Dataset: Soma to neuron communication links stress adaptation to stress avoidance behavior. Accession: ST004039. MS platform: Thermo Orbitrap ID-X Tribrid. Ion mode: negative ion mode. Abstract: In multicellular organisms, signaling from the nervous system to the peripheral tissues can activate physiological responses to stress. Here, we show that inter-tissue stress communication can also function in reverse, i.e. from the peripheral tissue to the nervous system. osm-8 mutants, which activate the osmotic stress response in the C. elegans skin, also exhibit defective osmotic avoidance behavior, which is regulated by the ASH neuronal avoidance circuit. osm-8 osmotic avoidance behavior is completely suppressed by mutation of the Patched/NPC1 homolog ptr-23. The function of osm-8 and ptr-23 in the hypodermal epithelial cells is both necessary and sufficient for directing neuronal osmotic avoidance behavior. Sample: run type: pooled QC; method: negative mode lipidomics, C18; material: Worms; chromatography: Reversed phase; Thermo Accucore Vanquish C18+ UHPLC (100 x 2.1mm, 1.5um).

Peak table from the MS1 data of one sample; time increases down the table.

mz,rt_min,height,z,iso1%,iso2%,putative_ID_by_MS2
413.2906,3.71,5.1e5,1,25,-,
695.3114,3.74,1.3e7,1,37,9,
370.2961,3.74,6.7e5,-,-,-,
698.2861,3.74,4.7e5,1,47,-,
277.2173,3.77,1.4e7,1,18,2,
503.2139,3.77,4.1e5,1,30,-,
341.2694,3.79,5.0e6,1,21,-,C20H37O4-
594.3775,3.79,3.4e6,1,31,8,
381.3371,3.79,6.8e5,-,-,-,
265.2172,3.84,1.5e6,1,18,-,
441.1075,3.89,5.9e5,1,30,20,
492.3093,3.92,2.5e6,1,25,-,
439.3062,3.92,4.3e5,1,26,-,
303.2329,3.94,2.4e7,1,21,2,C20H31O2-
385.2357,3.94,7.0e5,1,29,-,
509.1701,3.94,5.8e5,1,30,-,
582.3775,3.99,6.8e5,1,29,-,LPC 18:0; C26H54NO7P [M+CH3COO]-
384.3117,3.99,5.5e5,1,25,-,
431.3163,3.99,4.4e5,1,31,-,C27H43O4-
253.2172,4.02,7.4e6,1,18,2,
401.2906,4.07,9.0e5,1,26,-,C22H41O6-
291.2329,4.07,8.1e5,1,19,-,
375.1846,4.09,5.4e6,1,10,11,
489.3431,4.09,1.4e6,1,30,-,
376.1844,4.09,5.4e5,1,20,-,
480.3093,4.12,5.5e6,1,25,-,
279.2330,4.22,3.7e7,1,19,2,
361.2357,4.22,9.2e5,1,26,-,
389.2906,4.27,1.6e6,1,25,-,
478.3300,4.30,8.3e5,1,23,-,
422.3502,4.37,3.1e6,1,24,4,
415.3063,4.37,1.2e6,1,26,-,C23H43O6-
503.2139,4.42,1.2e6,1,29,12,
305.2486,4.50,2.3e7,1,22,2,
464.3143,4.50,5.4e6,1,25,4,C23H47NO6P-
396.2177,4.50,1.9e6,1,30,-,
387.2514,4.50,6.2e5,1,25,-,
466.3299,4.58,3.9e6,1,27,-,
494.3248,4.58,5.2e5,-,-,-,LPE 19:0; C24H50NO7P [M-H]-
267.2329,4.60,4.4e7,1,19,1,
351.2326,4.60,1.8e6,1,28,3,
349.2356,4.60,1.3e6,1,18,-,C19H34NaO4-
449.2032,4.63,4.6e5,1,19,-,
293.2485,4.70,9.4e5,1,22,-,
423.3840,4.70,4.3e5,-,-,-,
495.1725,4.75,6.9e5,-,-,-,
337.2359,4.86,3.4e6,1,21,-,
255.2260,4.86,1.0e6,-,-,-,
511.4729,4.86,1.0e6,1,50,-,C32H63O4-
273.0979,4.86,4.9e5,-,-,-,C12H17O7-
273.1342,4.86,4.5e5,-,-,-,C13H21O6-
271.1185,4.86,4.3e5,1,24,-,C13H19O6-
419.2388,4.86,4.2e5,1,22,15,
255.2329,4.88,1.9e8,1,17,1,
331.1397,4.88,4.1e5,1,19,-,C15H23O8-
281.2486,4.96,9.1e7,1,19,2,
363.2514,4.96,2.2e6,1,26,2,C20H36NaO4-
563.5043,4.96,5.8e5,-,-,-,C36H67O4-
295.2642,4.96,5.1e5,1,20,-,
429.3219,5.03,7.7e5,1,26,-,C24H45O6-
508.3406,5.11,8.0e5,1,27,-,LPE 20:0; C25H52NO7P [M-H]-
307.2642,5.21,3.9e6,1,22,2,
383.3528,5.21,4.7e5,1,27,-,
269.2486,5.31,1.4e7,1,18,1,
351.2513,5.31,4.4e5,1,21,-,C19H36NaO4-
417.3220,5.36,1.3e7,1,24,3,
896.5648,5.49,5.4e5,1,53,-,
269.2486,5.52,6.6e6,1,19,-,
413.3270,5.54,4.4e5,1,21,-,
295.2642,5.59,3.9e6,1,21,-,
813.4704,5.59,4.7e5,1,55,-,PG 40:10; C46H71O10P [M-H]-
355.3215,5.69,5.6e5,1,24,-,
522.3563,5.74,4.1e5,1,26,-,LPE 21:0; C26H54NO7P [M-H]-
295.2642,5.82,5.1e7,1,19,2,
377.2670,5.82,1.6e6,1,25,-,C21H38NaO4-
797.4391,5.87,4.8e5,1,50,-,
870.5278,5.97,1.2e6,1,53,16,PC 39:10; C47H74NO8P [M+CH3COO]-
753.4492,6.00,1.5e6,1,53,12,
443.2472,6.05,2.2e7,1,22,9,
525.2501,6.05,4.1e5,1,31,-,
858.5277,6.10,4.0e6,1,53,17,PC 38:9; C46H74NO8P [M+CH3COO]-
283.2641,6.25,1.9e8,1,19,2,
365.2669,6.25,4.3e6,1,24,-,
567.5354,6.25,2.2e6,1,41,8,C36H71O4-
589.5174,6.25,5.8e5,1,36,-,C36H70NaO4-
401.3269,6.28,1.1e6,1,24,-,
283.2509,6.28,5.6e5,-,-,-,
309.2797,6.30,2.9e6,1,20,-,
283.2561,6.30,1.4e6,1,14,-,
834.5281,6.45,1.0e6,1,47,16,PC 36:7; C44H74NO8P [M+CH3COO]-
409.3683,6.48,2.0e6,1,26,-,
884.5433,6.61,2.2e7,1,56,18,PC 40:10; C48H76NO8P [M+CH3COO]-
538.4108,6.68,5.3e6,1,35,6,
564.3438,6.78,4.4e6,1,37,7,
346.1768,6.78,1.5e6,1,19,-,
517.2657,6.78,8.2e5,1,32,12,
297.2797,6.86,2.1e6,1,19,-,
872.5431,6.89,8.6e5,1,57,19,PC 39:9; C47H76NO8P [M+CH3COO]-
441.3581,6.99,7.7e5,1,30,-,
782.4757,7.01,1.2e6,1,52,16,PE 40:10; C45H70NO8P [M-H]-
860.5433,7.04,1.0e7,1,51,16,PC 38:8; C46H76NO8P [M+CH3COO]-
822.5280,7.09,8.4e5,1,54,15,PC 35:6; C43H74NO8P [M+CH3COO]-
297.2797,7.14,3.1e6,1,20,-,
848.5433,7.19,1.4e6,1,49,15,PC 37:7; C45H76NO8P [M+CH3COO]-
563.2349,7.19,7.6e5,1,34,14,
731.4650,7.19,4.3e5,1,41,12,C42H68O8P-
425.3632,7.24,8.3e6,1,27,4,C26H49O4-
383.3526,7.24,1.0e6,1,27,4,C24H47O3-
886.5589,7.29,1.0e7,1,56,17,PC 40:9; C48H78NO8P [M+CH3COO]-
881.5169,7.42,2.7e6,1,52,17,PI 38:6; C47H79O13P [M-H]-
798.5280,7.42,6.7e5,1,45,12,PC 33:4; C41H74NO8P [M+CH3COO]-
810.5280,7.44,3.0e6,1,48,12,PC 34:5; C42H74NO8P [M+CH3COO]-
409.3107,7.49,2.5e6,1,31,4,
758.4755,7.49,1.0e6,1,48,11,PE 38:8; C43H70NO8P [M-H]-
323.2953,7.55,6.6e5,1,22,-,
874.5591,7.60,5.2e5,1,53,21,PC 39:8; C47H78NO8P [M+CH3COO]-
836.5433,7.62,3.2e6,1,50,16,PC 36:6; C44H76NO8P [M+CH3COO]-
886.5589,7.67,8.9e6,1,54,17,PC 40:9; C48H78NO8P [M+CH3COO]-
784.4912,7.80,1.3e6,1,47,14,PE 40:9; C45H72NO8P [M-H]-
793.5014,7.82,5.4e5,1,49,-,PG 38:6; C44H75O10P [M-H]-
708.4601,7.93,5.3e5,1,43,-,PE 34:5; C39H68NO8P [M-H]-
786.5279,7.93,4.3e5,1,50,-,PC 32:3; C40H74NO8P [M+CH3COO]-
719.4650,7.93,4.2e5,1,39,-,C41H68O8P-
862.5589,8.03,1.4e7,1,50,15,PC 38:7; C46H78NO8P [M+CH3COO]-
888.5743,8.03,8.9e5,1,66,21,PC 40:8; C48H80NO8P [M+CH3COO]-
824.5435,8.10,8.4e6,1,50,13,PC 35:5; C43H76NO8P [M+CH3COO]-
337.3110,8.13,6.3e5,1,25,-,
820.5123,8.13,6.2e5,1,50,18,C45H75NO10P-
311.2954,8.15,8.8e6,1,20,2,
812.5437,8.18,1.1e6,1,50,14,
437.3995,8.23,1.3e6,1,32,4,
869.5169,8.25,5.2e5,1,54,16,PI 37:5; C46H79O13P [M-H]-
838.5590,8.28,2.4e6,1,51,-,PC 36:5; C44H78NO8P [M+CH3COO]-
382.3323,8.28,6.6e5,1,23,-,C23H44NO3-
788.5225,8.36,5.0e5,1,53,14,C45H75NO8P-
888.5744,8.48,8.3e6,1,55,17,PC 40:8; C48H80NO8P [M+CH3COO]-
733.4807,8.48,1.2e6,1,43,12,C42H70O8P-
760.4912,8.56,1.6e6,1,46,12,PE 38:7; C43H72NO8P [M-H]-
566.4422,8.58,3.0e6,1,36,7,
800.5436,8.61,1.7e6,1,50,13,PC 33:3; C41H76NO8P [M+CH3COO]-
722.4758,8.64,1.1e6,1,49,9,PE 35:5; C40H70NO8P [M-H]-
895.5324,8.64,8.2e5,1,59,19,PI 39:6; C48H81O13P [M-H]-
812.5436,8.66,6.2e5,1,48,-,PC 34:4; C42H76NO8P [M+CH3COO]-
808.5123,8.71,5.7e5,1,53,16,
710.4755,8.71,4.8e5,1,41,11,
864.5744,8.79,3.7e6,1,53,16,
850.5590,8.84,1.3e7,1,53,15,PC 37:6; C45H78NO8P [M+CH3COO]-
888.5745,8.91,8.5e5,1,58,17,PC 40:8; C48H80NO8P [M+CH3COO]-
788.5438,8.97,1.6e6,1,46,12,PC 32:2; C40H76NO8P [M+CH3COO]-
876.5746,8.97,5.3e5,1,54,17,PC 39:7; C47H80NO8P [M+CH3COO]-
786.5069,9.07,8.8e5,1,49,14,PE 40:8; C45H74NO8P [M-H]-
660.4606,9.07,4.1e5,1,33,-,
826.5593,9.12,2.4e6,1,53,19,
748.4911,9.14,5.0e5,1,50,-,PE 37:6; C42H72NO8P [M-H]-
814.5593,9.17,2.3e6,1,50,14,PC 34:3; C42H78NO8P [M+CH3COO]-
698.4758,9.17,5.5e5,1,42,11,PE 33:3; C38H70NO8P [M-H]-
776.5438,9.19,6.7e5,1,51,11,PC 31:1; C39H76NO8P [M+CH3COO]-
776.5222,9.22,5.4e5,1,43,12,C44H76NO8P [M-H]-
627.5200,9.22,4.5e5,1,39,-,
883.5325,9.24,5.3e6,1,52,15,
453.3945,9.24,1.4e6,1,34,-,C28H53O4-
710.4756,9.24,4.1e5,1,47,-,
325.3110,9.30,4.8e6,1,23,3,
788.5437,9.32,7.0e5,1,46,-,PC 32:2; C40H76NO8P [M+CH3COO]-
736.4908,9.32,4.4e5,1,50,14,C41H72NO8P [M-H]-
629.5356,9.35,5.6e6,1,41,10,
890.5901,9.35,2.0e6,1,55,19,PC 40:7; C48H82NO8P [M+CH3COO]-
259.1185,9.37,6.3e5,-,-,-,C12H19O6-
826.5593,9.40,3.0e6,1,54,14,
838.5589,9.42,3.1e6,1,53,16,PC 36:5; C44H78NO8P [M+CH3COO]-
748.4912,9.45,1.5e6,1,53,13,PE 37:6; C42H72NO8P [M-H]-
724.4914,9.47,4.3e5,1,36,-,PE 35:4; C40H72NO8P [M-H]-
864.5748,9.52,2.3e7,1,53,15,PC 38:6; C46H80NO8P [M+CH3COO]-
686.4757,9.55,8.6e5,1,39,11,
814.5593,9.55,6.8e5,-,-,-,PC 34:3; C42H78NO8P [M+CH3COO]-
840.5746,9.65,3.8e6,1,52,15,
798.5279,9.68,4.8e5,1,47,12,
740.5455,9.70,6.1e6,1,39,10,
802.5592,9.70,3.6e6,1,51,13,PC 33:2; C41H78NO8P [M+CH3COO]-
852.5744,9.73,3.4e6,1,53,18,PC 37:5; C45H80NO8P [M+CH3COO]-
712.4915,9.80,4.9e5,1,46,14,PE 34:3; C39H72NO8P [M-H]-
776.5438,9.83,7.0e5,1,48,11,PC 31:1; C39H76NO8P [M+CH3COO]-
674.4758,9.83,4.8e5,1,37,-,PE 31:1; C36H70NO8P [M-H]-
890.5903,9.91,2.6e6,1,59,17,PC 40:7; C48H82NO8P [M+CH3COO]-
790.5384,9.91,1.7e6,1,49,13,C45H77NO8P-
724.4916,10.03,8.4e5,1,41,12,PE 35:4; C40H72NO8P [M-H]-
814.5593,10.03,7.5e5,1,51,14,PC 34:3; C42H78NO8P [M+CH3COO]-
736.4915,10.06,7.8e6,1,46,12,
802.5592,10.06,2.8e6,1,49,13,PC 33:2; C41H78NO8P [M+CH3COO]-
822.5278,10.08,1.0e6,1,53,14,
840.5745,10.13,3.9e6,1,49,16,
585.3286,10.16,2.4e7,1,40,11,
762.5068,10.16,1.4e7,1,48,12,
852.5744,10.24,5.6e6,1,53,16,PC 37:5; C45H80NO8P [M+CH3COO]-
719.4885,10.26,7.7e6,1,48,13,
828.5748,10.29,2.0e6,1,50,15,PC 35:3; C43H80NO8P [M+CH3COO]-
750.5067,10.31,6.5e5,1,53,14,PE 37:5; C42H74NO8P [M-H]-
659.5462,10.34,5.2e5,1,43,-,
700.4914,10.36,1.6e6,1,46,11,PE 33:2; C38H72NO8P [M-H]-
313.0782,10.41,6.5e5,-,-,-,
866.5902,10.44,7.7e6,1,53,17,PC 38:5; C46H82NO8P [M+CH3COO]-
738.5071,10.44,6.0e5,1,45,-,PE 36:4; C41H74NO8P [M-H]-
674.4758,10.49,1.1e6,1,37,9,PE 31:1; C36H70NO8P [M-H]-
467.4465,10.51,4.3e5,1,27,-,
339.3265,10.57,7.9e6,1,23,3,
828.5749,10.59,9.1e6,1,52,14,
790.5593,10.59,2.4e6,1,48,12,PC 32:1; C40H78NO8P [M+CH3COO]-
853.5779,10.59,6.6e5,-,-,-,
796.6524,10.64,2.7e6,1,48,12,
712.4915,10.72,2.1e6,1,44,11,PE 34:3; C39H72NO8P [M-H]-
700.4914,10.74,1.4e6,1,38,10,PE 33:2; C38H72NO8P [M-H]-
738.5071,10.79,2.8e6,1,49,12,PE 36:4; C41H74NO8P [M-H]-
816.5749,10.82,3.4e6,1,48,13,PC 34:2; C42H80NO8P [M+CH3COO]-
892.6058,10.84,9.2e5,1,56,17,PC 40:6; C48H84NO8P [M+CH3COO]-
773.5327,10.84,6.8e5,1,43,14,PG 36:2; C42H79O10P [M-H]-
750.5070,10.90,1.2e7,1,46,12,
726.5073,10.92,5.7e5,1,44,11,PE 35:3; C40H74NO8P [M-H]-
866.5903,11.00,3.2e6,1,54,18,PC 38:5; C46H82NO8P [M+CH3COO]-
695.4885,11.00,7.4e5,1,45,13,
754.5381,11.05,4.9e5,1,40,-,C42H78NO8P [M-H]-
878.5902,11.07,1.2e7,1,53,16,PC 39:6; C47H82NO8P [M+CH3COO]-
806.5330,11.07,7.6e5,1,48,16,
764.5225,11.10,1.9e6,1,49,13,PE 38:5; C43H76NO8P [M-H]-
854.5901,11.23,3.0e6,1,51,16,PC 37:4; C45H82NO8P [M+CH3COO]-
774.5278,11.23,5.2e5,1,51,-,
816.5749,11.25,2.3e6,1,52,14,PC 34:2; C42H80NO8P [M+CH3COO]-
800.5435,11.25,9.9e5,1,48,11,
750.5069,11.30,5.8e6,1,47,12,PE 37:5; C42H74NO8P [M-H]-
726.5071,11.30,1.8e6,1,46,13,PE 35:3; C40H74NO8P [M-H]-
776.5221,11.30,6.9e5,1,47,15,PE 39:6; C44H76NO8P [M-H]-
688.4915,11.33,2.5e6,1,42,11,
842.5902,11.35,1.1e7,1,50,15,
804.5750,11.38,2.7e6,1,50,14,
721.5041,11.38,1.4e6,1,50,16,
804.5532,11.51,6.9e5,1,55,14,C46H80NO8P [M-H]-
714.5070,11.53,1.8e6,1,47,10,PE 34:2; C39H74NO8P [M-H]-
816.5747,11.58,7.7e6,1,48,13,PC 34:2; C42H80NO8P [M+CH3COO]-
726.5069,11.58,1.8e6,1,43,11,
738.5070,11.63,1.2e6,1,48,12,PE 36:4; C41H74NO8P [M-H]-
830.5904,11.66,1.1e6,1,53,12,PC 35:2; C43H82NO8P [M+CH3COO]-
764.5225,11.71,1.7e6,1,49,11,PE 38:5; C43H76NO8P [M-H]-
854.5901,11.73,2.1e6,1,52,17,PC 37:4; C45H82NO8P [M+CH3COO]-
657.5671,11.76,1.6e7,1,44,11,
776.5224,11.78,1.9e6,1,49,13,PE 39:6; C44H76NO8P [M-H]-
892.6058,11.78,8.6e5,1,46,17,PC 40:6; C48H84NO8P [M+CH3COO]-
768.5537,11.78,5.1e5,1,58,11,C43H80NO8P [M-H]-
671.5462,11.81,1.8e7,1,43,10,
811.6187,11.84,1.1e7,1,47,12,
866.5901,11.84,2.2e6,1,51,-,PC 38:5; C46H82NO8P [M+CH3COO]-
810.6125,11.86,7.0e5,-,-,-,
752.5225,11.89,1.7e6,1,41,13,PE 37:4; C42H76NO8P [M-H]-
721.5041,11.91,1.6e6,1,47,15,
353.3421,11.94,3.0e6,1,27,3,
726.5071,11.99,8.4e5,1,49,13,
788.5436,11.99,4.4e5,1,56,11,
714.5072,12.01,4.2e6,1,43,12,
868.6058,12.01,4.1e6,1,53,17,PC 38:4; C46H84NO8P [M+CH3COO]-
676.4915,12.01,1.1e6,1,39,9,PE 31:0; C36H72NO8P [M-H]-
880.6058,12.06,2.5e6,1,55,18,PC 39:5; C47H84NO8P [M+CH3COO]-
740.5228,12.09,8.8e6,1,46,11,
702.5072,12.11,2.1e6,1,42,10,
582.5100,12.14,1.0e6,1,41,-,C35H68NO5-
792.5751,12.17,6.5e5,1,48,13,PC 32:0; C40H80NO8P [M+CH3COO]-
804.5751,12.24,1.2e6,1,46,12,
714.5072,12.32,3.5e6,1,42,11,
830.5907,12.37,1.4e7,1,50,14,PC 35:2; C43H82NO8P [M+CH3COO]-
671.5462,12.42,6.4e6,1,42,10,
734.5122,12.47,7.2e5,1,49,12,
752.5226,12.49,2.0e6,1,46,10,PE 37:4; C42H76NO8P [M-H]-
313.0782,12.49,4.7e5,-,-,-,
697.5041,12.52,1.9e6,1,47,13,
790.5379,12.52,5.5e5,1,57,17,PE 40:6; C45H78NO8P [M-H]-
764.5226,12.60,1.6e7,1,48,12,
709.5507,12.60,4.4e5,1,39,-,
817.6398,12.62,2.2e6,1,52,15,
659.4887,12.65,9.3e5,1,48,11,
880.6057,12.70,2.5e6,1,57,16,PC 39:5; C47H84NO8P [M+CH3COO]-
740.5228,12.70,1.2e6,1,44,12,PE 36:3; C41H76NO8P [M-H]-
767.5418,12.75,8.7e5,1,26,6,
702.5071,12.75,7.8e5,1,45,11,PE 33:1; C38H74NO8P [M-H]-
778.5382,12.80,9.6e5,1,53,14,PE 39:5; C44H78NO8P [M-H]-
756.5538,12.83,8.3e5,1,46,13,C42H80NO8P [M-H]-
814.5593,12.85,6.2e5,1,46,12,
728.5228,12.88,5.6e6,1,42,13,
868.6058,12.88,6.3e5,1,60,15,PC 38:4; C46H84NO8P [M+CH3COO]-
687.5773,12.90,6.0e6,1,42,11,
690.5072,12.90,1.3e6,1,41,9,PE 32:0; C37H74NO8P [M-H]-
690.5516,12.90,5.4e5,1,43,-,
367.3577,12.93,1.2e6,1,25,-,
752.5225,12.95,7.8e5,1,44,14,PE 37:4; C42H76NO8P [M-H]-
784.5486,13.00,6.9e5,1,52,-,
856.6057,13.05,4.5e6,1,56,17,PC 37:3; C45H84NO8P [M+CH3COO]-
702.5071,13.05,3.6e6,1,41,10,PE 33:1; C38H74NO8P [M-H]-
596.5255,13.08,9.4e5,1,40,-,C34H67NO3 [M+CH3COO]-
818.5905,13.11,2.6e6,1,49,13,
728.5227,13.13,6.5e6,1,44,11,PE 35:2; C40H76NO8P [M-H]-
723.5197,13.13,1.4e6,1,50,15,
775.5483,13.16,5.4e6,1,46,14,PG 36:1; C42H81O10P [M-H]-
844.6058,13.18,1.1e7,1,51,15,PC 36:2; C44H84NO8P [M+CH3COO]-
740.5228,13.31,1.7e6,1,48,12,PE 36:3; C41H76NO8P [M-H]-
690.5073,13.36,5.1e5,1,42,10,PE 32:0; C37H74NO8P [M-H]-
367.3578,13.41,4.2e6,1,25,3,
457.4258,13.43,6.0e5,1,31,-,
778.5383,13.46,1.3e6,1,52,14,
786.5644,13.46,6.2e5,1,48,16,
495.4778,13.49,1.4e6,1,36,6,
868.6060,13.51,4.5e5,1,60,-,PC 38:4; C46H84NO8P [M+CH3COO]-
754.5383,13.59,1.6e6,1,50,12,PE 37:3; C42H78NO8P [M-H]-
766.5382,13.64,3.4e6,1,48,13,
770.5695,13.64,8.5e5,1,45,13,C43H82NO8P [M-H]-
818.5906,13.64,7.5e5,1,48,14,
802.5592,13.64,5.5e5,1,54,15,
844.6058,13.66,2.8e6,1,48,-,PC 36:2; C44H84NO8P [M+CH3COO]-
870.6214,13.66,2.2e6,1,57,16,PC 38:3; C46H86NO8P [M+CH3COO]-
710.3135,13.66,5.1e5,1,37,-,
776.5800,13.66,4.5e5,1,57,-,
713.2880,13.66,4.4e5,1,36,-,
685.5041,13.71,1.6e6,1,47,13,
882.6213,13.74,2.8e6,1,54,16,PC 39:4; C47H86NO8P [M+CH3COO]-
726.5434,13.74,4.4e5,1,56,15,C41H78NO7P [M-H]-
748.5276,13.82,1.4e7,1,47,12,C43H75NO7P-
754.5379,13.82,2.5e6,1,46,10,PE 37:3; C42H78NO8P [M-H]-
716.5228,13.89,7.3e6,1,43,10,PE 34:1; C39H76NO8P [M-H]-
778.5380,13.89,1.3e6,1,50,10,PE 39:5; C44H78NO8P [M-H]-
806.5904,13.89,4.3e5,1,44,-,PC 33:0; C41H82NO8P [M+CH3COO]-
742.5385,13.92,1.4e7,1,47,12,
832.6061,13.97,2.8e6,1,48,15,
772.5487,13.97,4.1e5,1,34,-,
301.1659,13.99,5.8e6,1,13,6,
361.1867,14.04,8.1e5,1,17,7,C17H29O8-
844.6058,14.09,6.2e6,1,50,16,PC 36:2; C44H84NO8P [M+CH3COO]-
724.5280,14.17,5.6e5,1,56,-,C41H75NO7P-
756.5539,14.20,1.1e6,1,43,-,
766.5382,14.22,2.0e6,1,52,13,C43H78NO8P [M-H]-
750.5434,14.25,3.7e6,1,46,12,C43H78NO7P [M-H]-
782.5561,14.27,6.3e5,1,49,14,
833.6376,14.30,3.5e6,1,52,15,
716.5226,14.32,2.7e6,1,46,12,PE 34:1; C39H76NO8P [M-H]-
685.5981,14.32,2.7e6,1,44,12,
381.3733,14.32,1.2e6,1,27,-,
768.5541,14.32,1.0e6,1,49,22,PE 38:3; C43H80NO8P [M-H]-
800.5798,14.32,4.5e5,1,51,-,C44H84NO9P [M-H]-
858.6214,14.35,1.4e6,1,50,16,PC 37:2; C45H86NO8P [M+CH3COO]-
832.6061,14.35,1.1e6,1,51,-,
702.5517,14.35,4.5e5,1,48,-,
699.5774,14.37,2.1e7,1,45,11,
673.5041,14.37,6.5e5,1,50,16,
699.5198,14.42,7.2e6,1,45,13,
780.5536,14.42,1.2e6,1,48,-,
724.5278,14.48,1.4e6,1,52,-,C41H76NO7P [M-H]-
870.6213,14.48,6.6e5,1,54,15,PC 38:3; C46H86NO8P [M+CH3COO]-
712.5277,14.50,1.2e6,1,45,8,C40H76NO7P [M-H]-
742.5383,14.53,1.0e7,1,45,11,
824.5411,14.53,4.2e5,1,42,-,
704.5227,14.55,2.3e6,1,39,9,PE 33:0; C38H76NO8P [M-H]-
758.5692,14.55,9.9e5,1,47,12,
557.4781,14.58,2.1e6,1,36,7,
730.5384,14.60,1.3e7,1,43,11,
786.5641,14.60,5.7e6,1,49,13,
865.6633,14.60,1.8e6,1,50,13,
812.5410,14.60,4.4e5,1,40,-,
761.5689,14.60,4.2e5,1,54,-,
820.6059,14.63,4.1e5,1,46,-,PC 34:0; C42H84NO8P [M+CH3COO]-
687.5196,14.68,4.4e5,-,-,-,
750.5430,14.70,4.1e6,1,47,12,C43H78NO7P [M-H]-
381.3733,14.73,2.9e6,1,31,4,
605.4782,14.73,5.7e5,1,38,-,
858.6215,14.75,1.6e7,1,52,15,PC 37:2; C45H86NO8P [M+CH3COO]-
832.6061,14.75,1.4e6,1,52,15,PC 35:1; C43H84NO8P [M+CH3COO]-
610.5410,14.75,8.2e5,1,42,-,C35H69NO3 [M+CH3COO]-
725.5354,14.78,4.4e5,-,-,-,
699.5772,14.86,2.5e6,1,47,11,C41H79O8-
714.5433,14.88,1.5e6,1,45,11,
762.5432,14.91,1.5e6,1,47,-,C44H78NO7P [M-H]-
713.5567,14.93,1.8e6,1,43,38,
730.5384,14.96,5.8e6,1,45,12,
788.5799,14.96,2.6e6,1,46,12,
845.6709,14.96,2.2e6,1,53,17,
792.5537,14.96,2.0e6,1,49,15,PE 40:5; C45H80NO8P [M-H]-
595.5416,14.96,1.4e6,1,41,10,C36H71N2O4-
776.5798,14.96,4.8e5,1,52,-,
726.5435,15.01,3.2e6,1,48,12,C41H77NO7P-
675.5197,15.01,5.1e5,1,47,-,
738.5435,15.01,5.0e5,1,41,-,C42H78NO7P [M-H]-
768.5538,15.06,3.5e6,1,49,13,
752.5590,15.06,1.5e6,1,46,12,
748.3853,15.06,6.8e5,1,37,-,
817.6429,15.08,2.0e6,1,53,15,C45H90N2O8P-
687.5198,15.08,1.5e6,1,46,15,
884.6371,15.08,1.1e6,1,57,17,PC 39:3; C47H88NO8P [M+CH3COO]-
784.5851,15.08,6.1e5,1,48,-,C44H84NO8P [M-H]-
873.6406,15.08,4.9e5,1,28,-,
700.5278,15.11,1.3e6,-,-,-,C39H76NO7P [M-H]-
750.5433,15.19,6.0e6,1,48,-,C43H77NO7P-
718.5385,15.19,1.4e6,1,43,10,PE 34:0; C39H78NO8P [M-H]-
715.6086,15.21,7.1e6,1,44,12,C42H83O8-
740.5592,15.21,3.3e6,1,46,12,
718.5830,15.21,6.7e5,1,47,-,
728.5592,15.26,3.3e6,1,44,9,
701.5351,15.26,1.3e6,-,-,-,
